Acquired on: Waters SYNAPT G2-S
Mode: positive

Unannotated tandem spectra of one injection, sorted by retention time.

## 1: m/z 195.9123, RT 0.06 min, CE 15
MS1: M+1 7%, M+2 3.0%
m/e: 115.046; 120.953; 133.911; 136.932; 138.965; 147.095; 153.951; 155.060; 177.120; 179.991; 188.778; 191.907
relative abundance: 818; 500; 455; 432; 409; 1000; 705; 409; 523; 636; 568; 364

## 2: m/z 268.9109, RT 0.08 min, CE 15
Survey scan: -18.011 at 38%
m/e: 125.996; 132.905; 138.154; 140.874; 150.939; 155.859; 167.875; 186.881; 187.908; 205.896; 208.851; 210.876; 228.279; 231.932; 251.904; 254.219; 264.793
relative abundance: 333; 1000; 446; 267; 550; 567; 467; 300; 350; 483; 417; 549; 399; 296; 283; 650; 317

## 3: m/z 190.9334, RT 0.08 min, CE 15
m/e: 116.928; 124.952; 132.905; 150.910; 150.914
relative abundance: 672; 865; 678; 488; 1000

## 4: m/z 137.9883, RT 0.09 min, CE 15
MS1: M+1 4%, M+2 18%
m/e: 103.013
relative abundance: 1000

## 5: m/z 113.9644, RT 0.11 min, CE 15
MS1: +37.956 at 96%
m/e: 105.203
relative abundance: 1000

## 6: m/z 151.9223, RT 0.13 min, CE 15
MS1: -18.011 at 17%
m/e: 110.010
relative abundance: 1000

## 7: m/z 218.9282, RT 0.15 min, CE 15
m/e: 106.975; 114.937; 116.935; 125.070; 132.909; 133.909; 135.969; 136.932; 143.071; 184.096
relative abundance: 677; 630; 484; 677; 1000; 548; 484; 839; 871; 613

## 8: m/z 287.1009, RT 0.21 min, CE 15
m/e: 128.872; 140.965; 166.187; 180.919; 184.821; 184.908; 189.865; 192.873; 192.911; 200.903; 209.874; 210.868; 210.875; 212.118; 212.872; 213.880; 227.885; 228.879; 229.082; 231.858; 245.893; 249.832
relative abundance: 138; 98; 81; 58; 64; 61; 67; 64; 66; 98; 1000; 98; 166; 61; 64; 57; 646; 59; 81; 111; 168; 57

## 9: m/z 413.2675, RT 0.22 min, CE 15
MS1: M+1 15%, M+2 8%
m/e: 186.913; 251.836; 265.808; 276.831; 282.815; 285.817; 293.833; 301.997; 311.834; 326.799; 338.804; 339.829
relative abundance: 333; 489; 442; 489; 467; 333; 378; 311; 1000; 333; 733; 578

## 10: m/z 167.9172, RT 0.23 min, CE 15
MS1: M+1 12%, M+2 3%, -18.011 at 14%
m/e: 154.070
relative abundance: 1000

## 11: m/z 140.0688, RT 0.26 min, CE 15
m/e: 128.220; 135.063
relative abundance: 1000; 883

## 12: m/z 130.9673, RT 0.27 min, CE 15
m/e: 100.988; 107.952
relative abundance: 1000; 853

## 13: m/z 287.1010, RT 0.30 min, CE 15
m/e: 124.045; 137.822; 138.822; 139.898; 145.852; 160.948; 164.051; 171.191; 180.807; 208.944; 209.874; 210.874; 211.866; 212.869; 220.876; 226.894; 227.883; 227.939; 241.893; 250.901; 272.740; 283.812
relative abundance: 78; 153; 129; 121; 86; 65; 99; 177; 78; 89; 1000; 261; 70; 91; 70; 81; 282; 67; 81; 86; 118; 70

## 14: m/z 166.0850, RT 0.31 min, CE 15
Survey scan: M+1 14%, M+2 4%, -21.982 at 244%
m/e: 129.015; 133.119; 142.174; 166.088
relative abundance: 553; 472; 1000; 474

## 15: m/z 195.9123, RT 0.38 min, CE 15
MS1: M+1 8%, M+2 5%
m/e: 104.048; 118.919; 126.086; 126.907; 127.914; 138.064; 138.951; 138.966; 152.172; 156.154; 189.082
relative abundance: 1000; 308; 508; 246; 338; 292; 244; 323; 600; 231; 415

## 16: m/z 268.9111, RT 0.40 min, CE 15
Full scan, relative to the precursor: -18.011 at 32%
m/e: 132.904; 150.916; 155.860; 156.893; 157.799; 166.932; 172.875; 184.947; 192.873; 192.917; 198.929; 209.168; 209.867; 210.881; 217.148; 217.918; 220.880; 228.893; 230.892; 242.307; 244.822; 249.228
relative abundance: 746; 813; 593; 610; 271; 1000; 288; 491; 407; 305; 288; 322; 475; 559; 322; 491; 407; 322; 848; 390; 322; 373

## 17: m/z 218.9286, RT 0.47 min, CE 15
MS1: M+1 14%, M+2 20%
m/e: 118.923; 132.906; 133.912; 142.912; 150.033; 150.915; 164.987; 202.853
relative abundance: 1000; 578; 378; 622; 422; 400; 333; 533

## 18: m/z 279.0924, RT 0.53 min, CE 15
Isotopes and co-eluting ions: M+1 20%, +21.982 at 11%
m/e: 102.091; 107.068; 123.000; 133.911; 134.097; 141.072; 149.908; 169.912; 174.920; 183.034; 188.041; 201.039; 201.046; 201.051; 208.947; 209.871; 210.127; 238.063; 245.891; 276.023; 279.089
relative abundance: 857; 667; 786; 952; 666; 451; 1000; 881; 381; 976; 452; 357; 792; 888; 381; 333; 452; 476; 738; 595; 786

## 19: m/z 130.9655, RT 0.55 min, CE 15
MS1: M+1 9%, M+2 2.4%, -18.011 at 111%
m/e: 106.068
relative abundance: 1000

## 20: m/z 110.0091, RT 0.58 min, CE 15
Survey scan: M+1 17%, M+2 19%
m/e: 110.198
relative abundance: 1000

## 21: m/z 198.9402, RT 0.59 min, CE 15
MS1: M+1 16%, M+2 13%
m/e: 108.046; 112.920; 112.924; 118.924; 124.940; 126.972; 131.047; 132.157; 136.036; 136.982; 140.920; 144.044; 172.882; 175.019; 175.096; 184.092; 189.914
relative abundance: 230; 132; 170; 214; 111; 532; 157; 119; 198; 175; 1000; 119; 151; 135; 119; 111; 135

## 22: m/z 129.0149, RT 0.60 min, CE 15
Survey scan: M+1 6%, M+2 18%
m/e: 110.012; 112.922
relative abundance: 1000; 864

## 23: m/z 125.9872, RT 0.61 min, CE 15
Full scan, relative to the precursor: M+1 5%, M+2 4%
m/e: 110.008
relative abundance: 1000

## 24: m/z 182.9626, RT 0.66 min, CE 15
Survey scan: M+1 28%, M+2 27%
m/e: 102.926; 120.952
relative abundance: 1000; 625

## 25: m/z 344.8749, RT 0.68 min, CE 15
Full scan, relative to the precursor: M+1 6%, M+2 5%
m/e: 112.896; 164.922; 164.930; 180.893; 180.903; 186.912; 188.916; 192.928; 198.872; 202.885; 202.890; 204.888; 204.894; 212.853; 230.030; 232.905; 244.872; 288.859; 289.025; 300.114
relative abundance: 126; 653; 558; 171; 414; 1000; 166; 93; 100; 348; 76; 227; 190; 213; 359; 313; 146; 466; 100; 146

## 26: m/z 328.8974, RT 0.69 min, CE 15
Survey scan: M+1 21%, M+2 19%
m/e: 112.115; 112.898; 114.894; 152.071; 164.931; 177.004; 180.905; 182.099; 182.901; 186.911; 189.175; 196.878; 202.879; 202.888; 202.894; 204.889; 212.857; 214.059; 215.095; 240.059; 260.851; 312.086
relative abundance: 263; 112; 60; 65; 95; 82; 98; 99; 82; 125; 65; 1000; 273; 399; 76; 224; 233; 263; 147; 91; 112; 112

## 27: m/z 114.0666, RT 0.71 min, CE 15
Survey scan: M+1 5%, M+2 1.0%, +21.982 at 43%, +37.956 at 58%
m/e: 101.032; 101.877; 101.983; 102.943; 103.042; 103.931; 105.932; 106.003; 106.012; 106.096; 109.847; 109.874; 109.881; 110.106; 110.860; 112.034; 114.067
relative abundance: 15; 21; 24; 39; 28; 15; 17; 23; 21; 27; 15; 29; 16; 15; 20; 20; 1000

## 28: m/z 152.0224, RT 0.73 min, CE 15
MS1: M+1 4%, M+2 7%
m/e: 107.060; 110.072; 110.082; 111.053; 135.054
relative abundance: 1000; 501; 459; 757; 459

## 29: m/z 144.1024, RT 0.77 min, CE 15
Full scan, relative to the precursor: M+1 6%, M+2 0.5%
m/e: 102.055; 144.103
relative abundance: 21; 1000

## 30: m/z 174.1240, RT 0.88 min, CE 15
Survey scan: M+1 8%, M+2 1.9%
m/e: 114.053; 124.052; 128.048; 128.110; 130.066; 132.046; 132.084; 133.049; 133.092; 135.066; 140.048; 146.074; 148.098; 150.063; 157.077; 158.064; 159.067; 160.074; 174.122
relative abundance: 388; 482; 212; 188; 1000; 658; 177; 765; 177; 224; 222; 376; 234; 271; 306; 271; 741; 329; 235

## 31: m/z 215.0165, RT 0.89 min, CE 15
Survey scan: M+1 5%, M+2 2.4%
m/e: 112.080; 112.086; 116.072; 118.924; 126.093; 130.086; 130.099; 136.926; 139.003; 144.102; 146.032; 158.083; 158.117; 169.075; 171.148; 172.095; 174.100; 175.121; 175.146; 176.124; 180.102; 202.013
relative abundance: 384; 282; 392; 177; 453; 1000; 223; 177; 361; 461; 491; 622; 207; 223; 292; 238; 177; 530; 392; 177; 177; 200

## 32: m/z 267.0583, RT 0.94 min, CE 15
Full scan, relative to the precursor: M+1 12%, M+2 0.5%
m/e: 103.008; 105.034; 110.070; 111.076; 114.950; 117.068; 122.023; 125.024; 133.076; 136.060; 139.051; 146.073; 156.079; 163.079; 165.098; 175.090; 180.082; 191.082; 206.980; 208.855; 224.992; 225.797
relative abundance: 246; 325; 862; 381; 246; 325; 222; 437; 301; 246; 347; 313; 1000; 224; 313; 381; 291; 470; 493; 246; 224; 291

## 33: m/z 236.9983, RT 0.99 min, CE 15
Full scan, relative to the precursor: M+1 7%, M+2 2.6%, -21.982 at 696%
m/e: 101.985; 108.086; 110.038; 112.048; 112.094; 115.008; 122.096; 128.109; 136.051; 139.054; 146.059; 149.835; 165.065; 165.095; 168.088; 176.107; 179.080; 182.061; 186.149; 200.009; 212.089; 213.958
relative abundance: 187; 160; 322; 193; 243; 171; 159; 171; 177; 232; 365; 304; 1000; 160; 293; 204; 293; 221; 182; 271; 166; 166

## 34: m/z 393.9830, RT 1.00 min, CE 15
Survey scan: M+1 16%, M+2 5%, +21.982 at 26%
m/e: 101.976; 111.961; 128.005; 131.953; 141.935; 155.951; 155.968; 168.982; 181.064; 195.916; 201.954; 204.035; 215.017; 236.105; 254.298; 268.078; 274.005; 292.817; 296.915; 297.158; 305.691; 318.071
relative abundance: 345; 234; 202; 267; 202; 208; 260; 228; 234; 299; 1000; 215; 371; 254; 202; 195; 201; 325; 390; 280; 625; 189

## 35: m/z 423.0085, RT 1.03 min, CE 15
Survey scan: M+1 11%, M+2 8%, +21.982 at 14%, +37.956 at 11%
m/e: 107.060; 120.003; 122.976; 124.992; 125.993; 136.076; 136.930; 140.988; 150.970; 165.025; 168.982; 186.988; 230.979; 231.089; 232.986; 243.043; 249.092; 251.011; 328.945; 328.954; 348.150; 383.042
relative abundance: 45; 55; 158; 1000; 47; 55; 56; 236; 244; 69; 121; 81; 66; 54; 47; 81; 55; 48; 47; 49; 66; 79

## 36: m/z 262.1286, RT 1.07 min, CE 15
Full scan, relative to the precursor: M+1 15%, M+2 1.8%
m/e: 103.040; 115.966; 122.031; 129.079; 130.024; 138.058; 142.088; 144.179; 149.071; 158.940; 164.921; 175.090; 180.967; 185.084; 198.061; 201.062; 201.067; 206.028; 218.060; 219.127; 246.090; 262.131
relative abundance: 612; 671; 571; 493; 455; 377; 351; 390; 506; 493; 351; 351; 312; 351; 325; 408; 358; 377; 312; 935; 779; 1000

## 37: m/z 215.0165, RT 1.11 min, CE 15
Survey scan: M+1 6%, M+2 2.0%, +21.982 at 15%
m/e: 104.049; 107.061; 108.063; 112.013; 119.048; 123.958; 130.123; 136.932; 139.002; 139.028; 139.049; 139.166; 144.106; 144.160; 146.841; 155.060; 169.137; 170.072; 184.072; 200.071; 205.019; 210.238
relative abundance: 306; 365; 329; 376; 753; 635; 424; 765; 1000; 235; 306; 435; 741; 400; 329; 282; 482; 235; 259; 412; 282; 269

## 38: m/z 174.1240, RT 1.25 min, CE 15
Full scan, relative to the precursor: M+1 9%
m/e: 107.059; 112.024; 112.033; 115.058; 116.033; 118.074; 118.922; 119.089; 120.051; 130.065; 130.099; 130.120; 131.072; 132.045; 152.852; 154.039; 157.968; 158.062; 162.177; 163.062; 174.121; 174.125
relative abundance: 252; 383; 200; 366; 279; 165; 165; 235; 174; 261; 209; 171; 270; 348; 305; 226; 235; 313; 172; 209; 576; 1000

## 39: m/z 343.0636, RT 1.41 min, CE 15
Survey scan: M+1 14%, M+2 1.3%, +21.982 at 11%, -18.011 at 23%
m/e: 110.035; 114.940; 115.010; 130.053; 130.086; 136.035; 139.113; 139.983; 148.110; 150.065; 152.059; 153.061; 164.986; 167.033; 191.004; 235.079; 241.040; 248.028; 254.864; 258.062; 293.354; 297.124
relative abundance: 487; 342; 316; 750; 316; 433; 329; 382; 1000; 540; 710; 434; 355; 329; 460; 592; 434; 631; 605; 368; 526; 421

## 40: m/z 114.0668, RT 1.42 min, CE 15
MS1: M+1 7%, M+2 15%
m/e: 112.861
relative abundance: 1000

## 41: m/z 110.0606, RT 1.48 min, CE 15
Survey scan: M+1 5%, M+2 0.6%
m/e: 110.060
relative abundance: 1000

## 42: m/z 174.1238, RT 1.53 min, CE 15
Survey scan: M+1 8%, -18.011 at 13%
m/e: 103.054; 104.048; 125.074; 128.106; 130.061; 130.066; 130.125; 132.045; 132.079; 133.048; 133.076; 135.055; 141.875; 149.069; 156.068; 158.055; 161.069; 161.099; 172.193; 174.124
relative abundance: 138; 430; 129; 146; 196; 1000; 266; 653; 120; 430; 189; 317; 232; 138; 318; 120; 301; 206; 404; 636

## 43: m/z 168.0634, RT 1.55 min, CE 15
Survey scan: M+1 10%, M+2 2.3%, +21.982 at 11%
m/e: 103.054; 107.060; 109.051; 110.059; 111.057; 121.084; 124.052; 125.005; 125.067; 126.027; 126.032; 126.948; 128.064; 129.014; 135.968; 137.084; 141.041; 141.058; 148.093; 152.009; 156.063
relative abundance: 292; 1000; 308; 246; 292; 707; 692; 231; 338; 249; 474; 246; 474; 539; 415; 508; 398; 415; 400; 978; 308

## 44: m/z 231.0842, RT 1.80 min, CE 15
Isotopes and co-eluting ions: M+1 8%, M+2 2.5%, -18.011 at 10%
m/e: 101.080; 103.056; 117.056; 121.064; 122.062; 124.075; 129.073; 130.069; 143.074; 145.075; 146.065; 150.053; 167.070; 167.075; 170.061; 173.080; 184.078; 185.073; 186.060; 189.015; 204.142; 231.083
relative abundance: 86; 116; 156; 105; 79; 77; 123; 95; 175; 95; 91; 271; 99; 99; 132; 80; 100; 91; 102; 98; 93; 1000

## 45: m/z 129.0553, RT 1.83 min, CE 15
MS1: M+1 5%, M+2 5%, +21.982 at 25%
m/e: 103.054
relative abundance: 1000

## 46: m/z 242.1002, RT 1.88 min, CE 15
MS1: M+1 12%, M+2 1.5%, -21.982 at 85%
m/e: 109.076; 111.079; 120.082; 124.096; 130.067; 132.080; 135.101; 136.076; 142.091; 144.048; 163.089; 164.106; 165.038; 165.073; 175.119; 178.090; 181.065; 181.097; 197.112; 197.166; 208.781; 215.086
relative abundance: 512; 352; 373; 394; 866; 384; 362; 437; 437; 426; 1000; 352; 405; 704; 373; 352; 423; 373; 629; 980; 426; 388

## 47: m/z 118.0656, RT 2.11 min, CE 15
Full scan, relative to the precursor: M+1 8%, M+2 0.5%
m/e: 103.054; 118.067
relative abundance: 1000; 253

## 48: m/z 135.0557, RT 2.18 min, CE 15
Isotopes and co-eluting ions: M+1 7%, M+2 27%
m/e: 107.031; 135.054
relative abundance: 982; 1000

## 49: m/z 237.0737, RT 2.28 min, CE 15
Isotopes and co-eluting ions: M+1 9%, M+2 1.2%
m/e: 103.109; 107.050; 120.083; 121.067; 121.077; 127.064; 132.043; 132.930; 133.821; 149.071; 151.100; 151.121; 175.121; 176.029; 176.111; 177.053; 177.140; 178.067; 193.097; 197.077; 205.984; 237.073
relative abundance: 34; 43; 52; 36; 32; 46; 36; 66; 32; 37; 43; 45; 80; 41; 53; 37; 41; 47; 44; 50; 68; 1000

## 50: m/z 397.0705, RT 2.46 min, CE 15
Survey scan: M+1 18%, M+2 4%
m/e: 119.033; 132.974; 149.097; 159.094; 162.093; 174.024; 175.029; 176.966; 185.058; 197.135; 199.023; 203.104; 218.016; 221.078; 221.084; 222.078; 222.111; 223.134; 225.110; 262.847; 270.992; 280.129
relative abundance: 293; 368; 357; 529; 368; 366; 316; 510; 259; 311; 488; 293; 438; 1000; 327; 378; 364; 277; 644; 276; 293; 259

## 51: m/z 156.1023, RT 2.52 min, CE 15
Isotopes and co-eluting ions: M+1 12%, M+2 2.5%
m/e: 103.056; 109.028; 115.055; 117.060; 128.052; 128.063; 130.067; 131.068; 141.039; 141.066; 142.076; 144.083; 154.075
relative abundance: 389; 84; 57; 57; 233; 76; 1000; 130; 61; 87; 267; 88; 141

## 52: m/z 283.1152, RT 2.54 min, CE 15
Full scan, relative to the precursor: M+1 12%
m/e: 102.974; 107.087; 120.080; 123.045; 129.070; 130.062; 130.138; 131.032; 134.059; 147.046; 162.093; 172.153; 176.104; 187.100; 198.125; 198.799; 201.996; 219.041; 247.305; 264.243; 265.129; 283.115
relative abundance: 20; 25; 32; 47; 24; 25; 23; 20; 20; 38; 21; 41; 27; 20; 22; 24; 20; 25; 20; 20; 23; 1000

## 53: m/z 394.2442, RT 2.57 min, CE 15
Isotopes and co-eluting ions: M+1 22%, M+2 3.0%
m/e: 119.068; 133.077; 146.063; 161.071; 173.058; 186.066; 188.083; 189.087; 214.061; 215.063; 216.076; 219.065; 220.106; 221.083; 259.083; 260.085; 261.090; 272.113; 314.135; 315.135; 324.836; 375.121
relative abundance: 31; 66; 49; 64; 53; 55; 335; 54; 225; 28; 106; 33; 56; 28; 1000; 272; 34; 32; 281; 66; 32; 32

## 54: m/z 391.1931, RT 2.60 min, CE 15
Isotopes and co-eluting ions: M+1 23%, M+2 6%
m/e: 116.049; 117.058; 120.078; 144.043; 145.029; 164.982; 167.055; 169.015; 188.084; 189.024; 189.163; 205.004; 214.062; 215.070; 216.072; 217.006; 256.979; 259.082; 260.082; 303.052; 314.135; 375.126
relative abundance: 90; 139; 73; 136; 74; 62; 98; 65; 289; 79; 79; 103; 325; 85; 101; 63; 59; 1000; 66; 89; 196; 98

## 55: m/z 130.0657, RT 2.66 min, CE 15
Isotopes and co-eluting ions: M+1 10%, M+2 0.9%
m/e: 103.052; 106.075; 115.054; 126.049; 130.066
relative abundance: 493; 446; 385; 477; 1000

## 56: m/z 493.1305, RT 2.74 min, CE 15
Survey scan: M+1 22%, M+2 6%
m/e: 195.053; 229.036; 255.100; 256.107; 299.089; 299.126; 317.099; 318.103; 318.169; 319.103; 362.128; 493.136
relative abundance: 40; 21; 24; 25; 34; 30; 1000; 191; 21; 34; 24; 42

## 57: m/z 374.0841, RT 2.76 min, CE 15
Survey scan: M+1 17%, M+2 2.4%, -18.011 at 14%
m/e: 111.093; 113.064; 122.987; 142.939; 144.084; 159.114; 197.130; 240.064; 248.061; 264.061; 276.061; 287.339; 294.073; 301.077; 328.075; 337.036; 356.055; 356.067; 356.076; 357.075; 365.058; 374.085
relative abundance: 128; 140; 149; 263; 139; 146; 280; 158; 159; 158; 432; 122; 736; 128; 152; 128; 128; 252; 127; 289; 134; 1000

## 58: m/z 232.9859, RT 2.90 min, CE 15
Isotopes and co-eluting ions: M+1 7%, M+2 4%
m/e: 106.925; 117.070; 119.986; 126.974; 130.066; 131.085; 134.050; 135.074; 136.968; 147.924; 148.120; 157.044; 162.081; 171.044; 171.085; 173.061; 174.126; 180.922; 191.116; 193.028; 205.141; 219.773
relative abundance: 360; 1000; 517; 393; 472; 551; 437; 416; 472; 472; 393; 393; 461; 405; 607; 483; 722; 405; 403; 416; 1000; 551

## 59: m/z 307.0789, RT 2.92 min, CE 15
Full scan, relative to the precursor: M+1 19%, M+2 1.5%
m/e: 130.064; 147.012; 147.984; 157.099; 163.008; 164.010; 165.024; 165.990; 165.995; 180.035; 181.019; 182.937; 189.044; 203.973; 209.874; 218.085; 226.969; 230.236; 256.792; 263.054; 265.145; 288.970
relative abundance: 31; 360; 1000; 34; 647; 73; 87; 28; 32; 47; 108; 32; 33; 36; 41; 37; 94; 36; 27; 29; 29; 61

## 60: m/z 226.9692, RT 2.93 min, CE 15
m/e: 101.062; 111.073; 117.072; 119.048; 121.065; 122.038; 123.045; 125.098; 129.073; 137.873; 138.058; 146.023; 146.917; 147.983; 151.036; 152.004; 155.018; 161.101; 167.071; 168.074; 177.025; 180.150
relative abundance: 40; 47; 53; 35; 58; 68; 78; 50; 120; 40; 59; 46; 37; 283; 73; 35; 73; 50; 1000; 163; 44; 41

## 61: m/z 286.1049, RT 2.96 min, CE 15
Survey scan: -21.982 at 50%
m/e: 105.070; 115.055; 118.041; 123.083; 127.025; 132.044; 145.102; 163.010; 163.072; 165.048; 170.061; 174.033; 174.040; 176.964; 178.079; 183.095; 211.078; 211.977; 221.125; 225.046; 247.214; 267.043
relative abundance: 529; 600; 471; 589; 529; 829; 804; 457; 727; 771; 657; 628; 671; 1000; 457; 814; 486; 671; 529; 486; 586; 500

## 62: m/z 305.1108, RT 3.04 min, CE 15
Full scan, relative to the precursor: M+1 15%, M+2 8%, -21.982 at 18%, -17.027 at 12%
m/e: 104.048; 116.005; 117.054; 123.043; 123.054; 124.011; 130.067; 151.087; 157.084; 159.006; 167.038; 168.077; 172.076; 180.069; 180.075; 183.104; 250.029; 260.092; 288.088; 289.045; 305.108; 305.114
relative abundance: 468; 358; 385; 293; 330; 408; 807; 303; 275; 358; 330; 458; 303; 525; 318; 275; 303; 569; 401; 284; 642; 1000

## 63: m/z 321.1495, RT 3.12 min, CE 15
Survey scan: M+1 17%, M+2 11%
m/e: 107.084; 115.055; 121.033; 121.979; 130.066; 133.981; 141.068; 141.071; 142.947; 149.083; 150.988; 162.125; 167.005; 176.016; 181.052; 189.073; 195.116; 237.005; 249.081; 256.109; 309.746; 321.149
relative abundance: 406; 638; 477; 522; 493; 652; 458; 438; 435; 870; 638; 420; 565; 768; 420; 449; 449; 493; 493; 536; 565; 1000
